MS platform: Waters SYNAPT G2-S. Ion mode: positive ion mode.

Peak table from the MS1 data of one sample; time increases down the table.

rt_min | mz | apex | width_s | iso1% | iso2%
10.63 | 397.328 | 6.7e2 | 15 | - | -
10.63 | 770.849 | 4.8e2 | 96 | - | -
10.63 | 692.832 | 4.1e2 | 99 | - | -
10.63 | 702.866 | 4.0e2 | 47 | - | -
10.63 | 149.108 | 3.4e2 | 238 | - | -
10.63 | 838.831 | 3.4e2 | 98 | - | -
10.63 | 158.030 | 2.9e2 | 83 | - | -
10.63 | 295.152 | 2.8e2 | 106 | - | -
10.63 | 181.109 | 2.7e2 | 59 | - | -
10.63 | 361.241 | 2.6e2 | 59 | - | -
10.63 | 626.843 | 1.9e2 | 78 | - | -
10.71 | 136.112 | 8.7e2 | 56 | - | -
10.71 | 317.120 | 8.1e2 | 115 | - | -
10.71 | 262.112 | 3.6e2 | 28 | - | -
10.71 | 134.072 | 3.5e2 | 52 | - | -
10.71 | 293.210 | 2.9e2 | 47 | - | -
10.71 | 258.899 | 2.8e2 | 80 | - | -
10.71 | 311.218 | 2.3e2 | 44 | - | -
10.71 | 321.864 | 1.9e2 | 79 | - | -
10.71 | 342.269 | 1.8e2 | 32 | - | -
10.71 | 282.278 | 1.6e2 | 47 | - | -
10.77 | 125.108 | 6.4e2 | 138 | - | -
10.77 | 255.121 | 5.2e2 | 60 | - | -
10.77 | 120.081 | 3.8e2 | 75 | - | -
10.77 | 290.074 | 2.8e2 | 83 | - | -
10.77 | 308.206 | 2.8e2 | 31 | - | -
10.77 | 310.913 | 2.7e2 | 75 | - | -
10.77 | 206.128 | 2.0e2 | 28 | - | -
10.77 | 191.029 | 1.9e2 | 32 | - | -
10.85 | 354.898 | 4.1e2 | 59 | - | -
10.85 | 414.274 | 3.2e2 | 36 | - | -
10.85 | 327.178 | 2.6e2 | 31 | - | -
10.85 | 175.122 | 1.8e2 | 36 | - | -
10.85 | 300.884 | 1.5e2 | 20 | - | -
10.85 | 177.138 | 1.3e2 | 55 | - | -
10.90 | 201.073 | 1.3e3 | 262 | - | -
10.90 | 231.121 | 7.7e2 | 139 | - | -
10.90 | 227.955 | 3.9e2 | 123 | - | -
10.90 | 192.109 | 2.7e2 | 31 | - | -
10.90 | 359.204 | 2.6e2 | 55 | - | -
10.90 | 188.120 | 2.3e2 | 95 | - | -
10.90 | 206.117 | 2.2e2 | 31 | - | -
10.90 | 167.094 | 1.8e2 | 35 | - | -
10.90 | 360.363 | 1.8e2 | 59 | - | -
10.98 | 271.152 | 8.6e2 | 262 | - | -
10.98 | 498.900 | 6.5e2 | 119 | - | -
10.98 | 447.898 | 3.6e2 | 87 | - | -
10.98 | 343.173 | 3.4e2 | 55 | - | -
10.98 | 786.824 | 3.3e2 | 44 | - | -
10.98 | 190.098 | 3.0e2 | 70 | - | -
10.98 | 284.909 | 2.2e2 | 72 | - | -
10.98 | 275.147 | 2.1e2 | 36 | - | -
10.98 | 572.836 | 2.0e2 | 47 | - | -
10.98 | 104.071 | 2.0e2 | 15 | - | -
10.98 | 214.254 | 2.0e2 | 116 | - | -
10.98 | 231.253 | 1.7e2 | 59 | - | -
10.98 | 226.217 | 1.7e2 | 78 | - | -
10.98 | 299.180 | 1.6e2 | 31 | - | -
11.04 | 582.402 | 1.6e3 | 11 | 64 | -
11.04 | 229.105 | 4.4e2 | 98 | - | -
11.04 | 760.819 | 3.5e2 | 78 | - | -
11.04 | 718.839 | 3.2e2 | 88 | - | -
11.04 | 268.848 | 2.8e2 | 36 | - | -
11.04 | 345.189 | 2.7e2 | 60 | - | -
11.04 | 283.225 | 2.6e2 | 16 | - | -
11.04 | 116.054 | 2.1e2 | 28 | - | -
11.04 | 312.258 | 2.0e2 | 40 | - | -
11.10 | 259.116 | 3.9e2 | 147 | - | -
11.10 | 176.118 | 3.8e2 | 72 | - | -
11.10 | 556.860 | 3.7e2 | 87 | - | -
11.10 | 257.100 | 3.3e2 | 91 | - | -
11.10 | 124.076 | 2.6e2 | 83 | - | -
11.10 | 166.134 | 2.3e2 | 186 | - | -
11.10 | 302.166 | 1.9e2 | 24 | - | -
11.17 | 301.143 | 1.4e3 | 28 | - | -
11.17 | 207.099 | 3.4e2 | 28 | - | -
11.17 | 309.167 | 2.2e2 | 36 | - | -
11.17 | 256.263 | 2.1e2 | 44 | - | -
11.17 | 363.248 | 1.7e2 | 20 | - | -
11.23 | 457.270 | 1.0e3 | 24 | 45 | -
11.23 | 157.084 | 5.9e2 | 39 | - | -
11.23 | 367.149 | 5.3e2 | 24 | - | -
11.23 | 171.063 | 3.7e2 | 21 | - | -
11.23 | 285.128 | 3.0e2 | 32 | - | -
11.23 | 379.915 | 2.5e2 | 75 | - | -
11.23 | 259.093 | 2.3e2 | 83 | - | -
11.23 | 389.250 | 2.1e2 | 51 | - | -
11.31 | 436.859 | 4.1e2 | 95 | - | -
11.31 | 153.114 | 3.7e2 | 90 | - | -
11.31 | 221.116 | 3.4e2 | 124 | - | -
11.31 | 309.206 | 3.2e2 | 20 | - | -
11.31 | 141.103 | 2.3e2 | 106 | - | -
11.31 | 102.128 | 2.1e2 | 39 | - | -
11.31 | 110.060 | 1.8e2 | 36 | - | -
11.37 | 611.422 | 1.1e3 | 20 | - | -
11.37 | 150.128 | 5.0e2 | 63 | - | -
11.37 | 326.378 | 3.4e2 | 24 | - | -
11.37 | 307.151 | 2.2e2 | 96 | - | -
11.37 | 174.101 | 1.8e2 | 32 | - | -
11.37 | 249.110 | 1.7e2 | 32 | - | -
11.37 | 228.267 | 1.2e2 | 40 | - | -
11.44 | 425.134 | 3.3e2 | 39 | - | -
11.44 | 195.122 | 3.0e2 | 60 | - | -
11.44 | 178.158 | 2.9e2 | 15 | - | -
11.44 | 393.292 | 2.6e2 | 44 | - | -
11.44 | 249.146 | 2.1e2 | 20 | - | -
11.44 | 614.814 | 2.1e2 | 36 | - | -
11.44 | 203.128 | 2.1e2 | 31 | - | -
11.44 | 262.179 | 2.0e2 | 174 | - | -
11.44 | 159.093 | 2.0e2 | 36 | - | -
11.44 | 100.076 | 1.7e2 | 47 | - | -
11.44 | 191.116 | 1.5e2 | 44 | - | -
11.50 | 178.134 | 3.1e2 | 195 | - | -
11.50 | 349.184 | 2.4e2 | 51 | - | -
11.50 | 259.150 | 2.2e2 | 107 | - | -
11.50 | 132.081 | 2.1e2 | 67 | - | -
11.50 | 356.286 | 1.6e2 | 36 | - | -
11.56 | 167.079 | 4.4e2 | 163 | - | -
11.56 | 130.159 | 3.2e2 | 139 | - | -
11.56 | 190.134 | 3.1e2 | 178 | - | -
11.56 | 172.112 | 2.7e2 | 83 | - | -
11.56 | 299.183 | 2.4e2 | 143 | - | -
11.56 | 208.133 | 2.3e2 | 32 | - | -
11.56 | 122.925 | 1.8e2 | 34 | - | -
11.56 | 592.809 | 1.8e2 | 36 | - | -
11.56 | 327.248 | 1.8e2 | 28 | - | -
11.56 | 190.122 | 1.2e2 | 28 | - | -
11.64 | 420.884 | 9.6e2 | 171 | - | -
11.64 | 357.147 | 8.5e2 | 36 | - | -
11.64 | 137.108 | 8.3e2 | 91 | - | -
11.64 | 354.893 | 4.1e2 | 47 | - | -
11.64 | 368.425 | 2.0e2 | 36 | - | -
11.64 | 299.111 | 1.9e2 | 49 | - | -
11.64 | 336.837 | 1.9e2 | 34 | - | -
11.64 | 761.564 | 1.8e2 | 47 | - | -
11.64 | 132.988 | 1.8e2 | 28 | - | -
11.64 | 345.188 | 1.6e2 | 28 | - | -
11.69 | 640.441 | 4.7e2 | 21 | 108 | -
11.69 | 638.467 | 3.3e2 | 20 | - | -
11.69 | 369.295 | 2.9e2 | 76 | - | -
11.69 | 194.128 | 2.7e2 | 119 | - | -
11.69 | 743.524 | 2.7e2 | 20 | - | -
11.69 | 295.152 | 2.6e2 | 24 | - | -
11.69 | 136.076 | 2.4e2 | 96 | - | -
11.69 | 313.237 | 2.3e2 | 51 | - | -
11.69 | 702.868 | 2.0e2 | 39 | - | -
11.69 | 504.847 | 1.8e2 | 43 | - | -
11.69 | 149.072 | 1.6e2 | 39 | - | -
11.77 | 634.871 | 4.6e2 | 39 | - | -
11.77 | 258.279 | 4.3e2 | 60 | - | -
11.77 | 447.904 | 4.2e2 | 119 | - | -
11.77 | 498.903 | 3.9e2 | 36 | - | -
11.77 | 151.086 | 3.4e2 | 60 | - | -
11.77 | 422.881 | 3.0e2 | 178 | - | -
11.77 | 828.809 | 2.5e2 | 114 | - | -
11.77 | 412.853 | 2.5e2 | 55 | - | -
11.77 | 292.071 | 2.1e2 | 55 | - | -
11.77 | 378.821 | 1.6e2 | 32 | - | -
11.83 | 355.152 | 7.0e2 | 20 | - | -
11.83 | 108.081 | 5.6e2 | 107 | - | -
11.83 | 368.871 | 5.4e2 | 51 | - | -
11.83 | 258.140 | 4.2e2 | 52 | - | -
11.83 | 488.871 | 4.1e2 | 83 | - | -
11.83 | 259.113 | 3.7e2 | 91 | - | -
11.83 | 166.109 | 3.7e2 | 95 | - | -
11.83 | 190.110 | 2.7e2 | 63 | - | -
11.83 | 153.065 | 2.0e2 | 36 | - | -
11.83 | 438.857 | 2.0e2 | 36 | - | -
11.83 | 243.084 | 1.9e2 | 91 | - | -
11.83 | 333.151 | 1.7e2 | 28 | - | -
11.83 | 375.249 | 1.7e2 | 23 | - | -
11.90 | 224.029 | 5.2e2 | 86 | - | -
11.90 | 273.131 | 3.6e2 | 78 | - | -
11.90 | 771.605 | 3.2e2 | 51 | 62 | -
11.90 | 750.792 | 3.1e2 | 31 | - | -
11.90 | 178.158 | 2.9e2 | 16 | - | -
11.90 | 375.210 | 2.5e2 | 28 | - | -
11.90 | 123.100 | 2.5e2 | 36 | - | -
11.90 | 207.098 | 2.3e2 | 47 | - | -
11.90 | 179.128 | 2.1e2 | 67 | - | -
11.90 | 106.066 | 1.7e2 | 31 | - | -
11.90 | 453.847 | 1.7e2 | 36 | - | -
11.90 | 473.341 | 1.2e2 | 47 | - | -
11.96 | 207.124 | 3.2e2 | 130 | - | -
11.96 | 175.084 | 2.8e2 | 91 | - | -
11.96 | 134.073 | 2.4e2 | 28 | - | -
11.96 | 178.097 | 2.3e2 | 28 | - | -
11.96 | 173.108 | 2.2e2 | 28 | - | -
11.96 | 192.173 | 2.0e2 | 75 | - | -
11.96 | 370.869 | 1.7e2 | 83 | - | -
11.96 | 258.900 | 1.7e2 | 39 | - | -
11.96 | 426.827 | 1.5e2 | 36 | - | -
12.02 | 235.131 | 3.6e2 | 202 | - | -
12.02 | 232.170 | 2.7e2 | 83 | - | -
12.02 | 361.244 | 2.2e2 | 52 | - | -
12.02 | 289.177 | 1.6e2 | 23 | - | -
12.02 | 327.177 | 1.4e2 | 32 | - | -
12.10 | 215.089 | 8.1e2 | 114 | - | -
12.10 | 136.087 | 5.2e2 | 23 | - | -
12.10 | 139.087 | 4.2e2 | 76 | - | -
12.10 | 669.457 | 4.1e2 | 21 | - | -
12.10 | 155.154 | 3.8e2 | 147 | - | -
12.10 | 361.147 | 3.2e2 | 31 | - | -
12.10 | 290.076 | 2.8e2 | 55 | - | -
12.10 | 304.297 | 2.8e2 | 36 | - | -
12.10 | 379.919 | 2.1e2 | 28 | - | -
12.10 | 457.344 | 2.0e2 | 39 | - | -
12.10 | 280.194 | 1.9e2 | 67 | - | -
12.15 | 273.096 | 4.3e2 | 67 | - | -
12.15 | 191.131 | 3.5e2 | 36 | - | -
12.15 | 265.141 | 3.4e2 | 103 | - | -
12.23 | 289.154 | 5.7e2 | 67 | - | -
12.23 | 269.136 | 2.5e2 | 135 | - | -
12.23 | 293.208 | 2.4e2 | 68 | - | -
12.23 | 252.123 | 2.4e2 | 49 | - | -
12.23 | 217.082 | 2.1e2 | 119 | - | -
12.23 | 104.071 | 2.0e2 | 80 | - | -
12.23 | 223.094 | 1.7e2 | 47 | - | -
12.29 | 261.109 | 1.5e3 | 75 | - | -
12.29 | 123.092 | 1.2e3 | 247 | - | -
12.29 | 213.146 | 9.7e2 | 92 | - | -
12.29 | 134.097 | 3.1e2 | 55 | - | -
12.29 | 130.160 | 2.2e2 | 59 | - | -
12.29 | 325.200 | 2.0e2 | 36 | - | -
12.29 | 246.102 | 1.6e2 | 31 | - | -
12.37 | 335.124 | 1.5e3 | 47 | - | -
12.37 | 469.329 | 4.8e2 | 35 | - | -
12.37 | 140.070 | 4.4e2 | 51 | - | -
12.37 | 337.234 | 3.7e2 | 124 | - | -
12.37 | 133.077 | 3.2e2 | 40 | - | -
12.37 | 181.096 | 3.2e2 | 39 | - | -
12.37 | 277.177 | 3.0e2 | 67 | - | -
12.37 | 442.301 | 3.0e2 | 52 | - | -
12.37 | 127.087 | 2.6e2 | 99 | - | -
12.37 | 249.147 | 2.5e2 | 16 | - | -
12.37 | 191.104 | 2.4e2 | 55 | - | -
12.37 | 200.185 | 2.4e2 | 16 | - | -
12.37 | 463.876 | 2.1e2 | 75 | - | -
12.37 | 112.896 | 2.1e2 | 47 | - | -
12.37 | 291.229 | 2.0e2 | 39 | - | -
12.37 | 244.122 | 1.6e2 | 32 | - | -
12.37 | 240.230 | 1.6e2 | 47 | - | -
12.42 | 301.140 | 1.0e3 | 31 | - | -
12.42 | 233.078 | 7.0e2 | 132 | - | -
12.42 | 236.168 | 5.5e2 | 68 | - | -
12.42 | 366.139 | 4.3e2 | 159 | - | -
12.42 | 317.136 | 4.0e2 | 78 | - | -
12.42 | 164.144 | 3.1e2 | 230 | - | -
12.42 | 698.482 | 3.0e2 | 15 | - | -
12.42 | 295.152 | 2.9e2 | 23 | - | -
12.42 | 221.074 | 2.6e2 | 43 | - | -
12.42 | 214.157 | 2.6e2 | 40 | - | -
12.42 | 189.052 | 2.5e2 | 78 | - | -
12.42 | 335.219 | 2.3e2 | 55 | - | -
12.42 | 405.170 | 2.1e2 | 31 | - | -
12.42 | 327.251 | 2.0e2 | 40 | - | -
12.42 | 505.866 | 1.8e2 | 20 | - | -
12.42 | 745.597 | 1.5e2 | 52 | - | -
12.42 | 351.157 | 1.5e2 | 44 | - | -
12.42 | 585.295 | 1.4e2 | 20 | - | -
12.48 | 138.103 | 9.3e2 | 234 | - | -
12.48 | 185.115 | 7.7e2 | 55 | - | -
12.48 | 393.297 | 6.2e2 | 51 | - | -
12.48 | 193.132 | 3.8e2 | 32 | - | -
12.48 | 325.271 | 3.7e2 | 76 | - | -
12.48 | 332.334 | 3.6e2 | 36 | - | -
12.48 | 684.201 | 2.9e2 | 72 | 62 | -
12.48 | 120.081 | 2.9e2 | 43 | - | -
12.48 | 271.114 | 2.5e2 | 47 | - | -
12.48 | 221.163 | 2.3e2 | 107 | - | -
12.48 | 206.893 | 1.9e2 | 36 | - | -
12.56 | 279.193 | 3.7e2 | 52 | - | -
12.56 | 437.868 | 2.9e2 | 36 | - | -
12.56 | 257.099 | 2.7e2 | 70 | - | -
12.56 | 184.111 | 2.6e2 | 163 | - | -
12.56 | 250.182 | 1.8e2 | 31 | - | -
12.56 | 395.890 | 1.6e2 | 28 | - | -
12.62 | 467.203 | 1.3e3 | 20 | - | -
12.62 | 759.217 | 5.2e2 | 24 | 69 | -
12.62 | 779.147 | 3.9e2 | 28 | 62 | 70
12.62 | 245.134 | 3.8e2 | 44 | - | -
12.62 | 329.191 | 2.8e2 | 47 | - | -
12.62 | 180.102 | 2.2e2 | 174 | - | -
12.62 | 214.253 | 1.8e2 | 47 | - | -
12.62 | 361.240 | 1.6e2 | 36 | - | -
12.62 | 204.126 | 1.5e2 | 44 | - | -
12.69 | 631.110 | 8.9e2 | 13 | - | -
12.69 | 332.330 | 5.5e2 | 64 | - | -
12.69 | 305.157 | 4.2e2 | 28 | - | -
12.69 | 236.165 | 3.9e2 | 49 | - | -
12.69 | 103.076 | 3.5e2 | 67 | - | -
12.69 | 195.121 | 2.9e2 | 31 | - | -
12.69 | 368.426 | 2.9e2 | 39 | - | -
12.69 | 355.070 | 2.7e2 | 24 | - | -
12.69 | 277.139 | 2.3e2 | 36 | - | -
12.69 | 164.107 | 2.3e2 | 55 | - | -
12.69 | 290.072 | 2.0e2 | 91 | - | -
12.69 | 206.129 | 2.0e2 | 23 | - | -
12.69 | 208.891 | 1.9e2 | 36 | - | -
12.69 | 287.148 | 1.8e2 | 24 | - | -
12.69 | 279.152 | 1.6e2 | 55 | - | -
12.75 | 162.102 | 6.6e2 | 20 | - | -
12.75 | 354.283 | 6.0e2 | 114 | - | -
12.75 | 758.217 | 4.6e2 | 36 | - | -
12.75 | 245.137 | 4.4e2 | 52 | - | -
12.75 | 273.129 | 3.9e2 | 28 | - | -
12.75 | 192.138 | 3.2e2 | 64 | - | -
12.75 | 179.128 | 2.4e2 | 44 | - | -
12.75 | 188.119 | 2.4e2 | 44 | - | -
12.75 | 150.977 | 2.2e2 | 28 | - | -
12.75 | 191.129 | 2.0e2 | 28 | - | -
12.75 | 163.087 | 2.0e2 | 31 | - | -
12.75 | 305.154 | 2.0e2 | 47 | - | -
12.75 | 172.154 | 1.7e2 | 31 | - | -
12.75 | 177.103 | 1.6e2 | 24 | - | -
12.83 | 157.084 | 4.9e2 | 41 | - | -
12.83 | 179.118 | 3.5e2 | 170 | - | -
12.83 | 166.121 | 2.2e2 | 31 | - | -
12.83 | 229.069 | 2.1e2 | 28 | - | -
12.88 | 239.089 | 5.6e2 | 96 | - | -
12.88 | 273.094 | 5.2e2 | 76 | - | -
12.88 | 336.128 | 4.6e2 | 24 | - | -
12.88 | 283.224 | 4.0e2 | 92 | - | -
12.88 | 309.203 | 2.8e2 | 95 | - | -
12.88 | 372.164 | 2.6e2 | 24 | - | -
12.88 | 225.110 | 2.5e2 | 67 | - | -
12.88 | 161.108 | 2.2e2 | 31 | - | -
12.88 | 389.248 | 2.1e2 | 35 | - | -
12.88 | 302.144 | 2.0e2 | 31 | - | -
12.94 | 269.867 | 3.0e2 | 39 | - | -
12.94 | 165.102 | 2.9e2 | 36 | - | -
12.94 | 168.113 | 2.2e2 | 36 | - | -
13.02 | 135.003 | 9.8e2 | 36 | - | -
13.02 | 331.209 | 7.2e2 | 72 | - | -
13.02 | 136.022 | 3.7e2 | 36 | - | -
13.02 | 206.894 | 3.3e2 | 39 | - | -
13.02 | 126.086 | 3.2e2 | 56 | - | -
13.02 | 333.153 | 2.9e2 | 24 | - | -
13.02 | 174.102 | 2.4e2 | 70 | - | -
13.02 | 124.075 | 2.3e2 | 36 | - | -
13.08 | 220.106 | 3.6e2 | 23 | - | -
13.08 | 241.177 | 3.6e2 | 87 | - | -
13.08 | 302.079 | 2.4e2 | 49 | - | -
13.08 | 299.110 | 2.0e2 | 20 | - | -
13.15 | 339.157 | 1.7e3 | 16 | - | -
13.15 | 371.162 | 1.4e3 | 36 | - | -
13.15 | 179.065 | 8.7e2 | 48 | - | -
13.15 | 111.092 | 7.0e2 | 95 | - | -
13.15 | 410.853 | 6.1e2 | 28 | - | -
13.15 | 242.847 | 6.1e2 | 41 | - | -
13.15 | 150.103 | 5.7e2 | 36 | - | -
13.15 | 130.065 | 4.8e2 | 31 | - | -
13.15 | 285.130 | 4.1e2 | 48 | - | -
13.15 | 175.132 | 3.8e2 | 36 | - | -
13.15 | 153.103 | 2.7e2 | 56 | - | -
13.21 | 243.942 | 1.8e3 | 20 | - | -
13.21 | 218.920 | 1.5e3 | 20 | - | -
13.21 | 105.955 | 1.5e3 | 23 | - | -
13.21 | 360.244 | 1.3e3 | 16 | - | -
13.21 | 437.874 | 1.2e3 | 13 | - | -
13.21 | 271.188 | 9.2e2 | 254 | - | -
13.21 | 128.144 | 9.0e2 | 20 | - | -
13.21 | 315.178 | 8.6e2 | 250 | - | -
13.21 | 123.941 | 8.2e2 | 59 | - | -
13.21 | 320.864 | 8.1e2 | 16 | - | -
13.21 | 259.916 | 7.7e2 | 16 | - | -
13.21 | 146.981 | 7.6e2 | 28 | - | -
13.21 | 252.877 | 7.4e2 | 16 | - | -
13.21 | 342.870 | 6.5e2 | 20 | - | -
13.21 | 412.853 | 6.3e2 | 16 | - | -
13.21 | 175.955 | 5.9e2 | 16 | - | -
13.21 | 178.122 | 5.1e2 | 28 | - | -
13.21 | 344.865 | 4.9e2 | 13 | - | -
13.21 | 369.886 | 4.4e2 | 36 | - | -
13.21 | 373.219 | 4.2e2 | 21 | - | -
13.21 | 287.144 | 3.8e2 | 21 | - | -
13.21 | 259.117 | 3.4e2 | 52 | - | -
13.21 | 338.109 | 2.8e2 | 91 | - | -
13.29 | 174.938 | 1.8e3 | 12 | - | -
13.29 | 685.434 | 1.7e3 | 12 | - | -
13.29 | 436.859 | 1.6e3 | 12 | - | -
13.29 | 354.894 | 1.5e3 | 12 | - | -
13.29 | 422.881 | 1.2e3 | 16 | - | -
13.29 | 234.894 | 9.7e2 | 16 | - | -
13.29 | 163.098 | 8.9e2 | 25 | - | -
13.29 | 270.977 | 6.1e2 | 20 | - | -
13.29 | 290.075 | 5.2e2 | 15 | - | -
13.29 | 429.239 | 5.1e2 | 16 | - | -
13.29 | 453.848 | 4.6e2 | 16 | - | -
13.29 | 284.910 | 3.7e2 | 16 | - | -
13.29 | 837.761 | 3.0e2 | 25 | - | -
13.29 | 153.067 | 2.3e2 | 23 | - | -
13.35 | 125.072 | 1.7e3 | 12 | - | -
13.41 | 133.064 | 1.0e3 | 20 | - | -
13.41 | 110.009 | 9.3e2 | 12 | - | -
13.49 | 108.962 | 1.4e3 | 16 | - | -
13.49 | 122.965 | 1.0e3 | 16 | - | -
13.49 | 109.970 | 9.1e2 | 16 | - | -
13.49 | 220.111 | 4.7e2 | 126 | - | -
13.54 | 140.990 | 4.8e2 | 20 | - | -
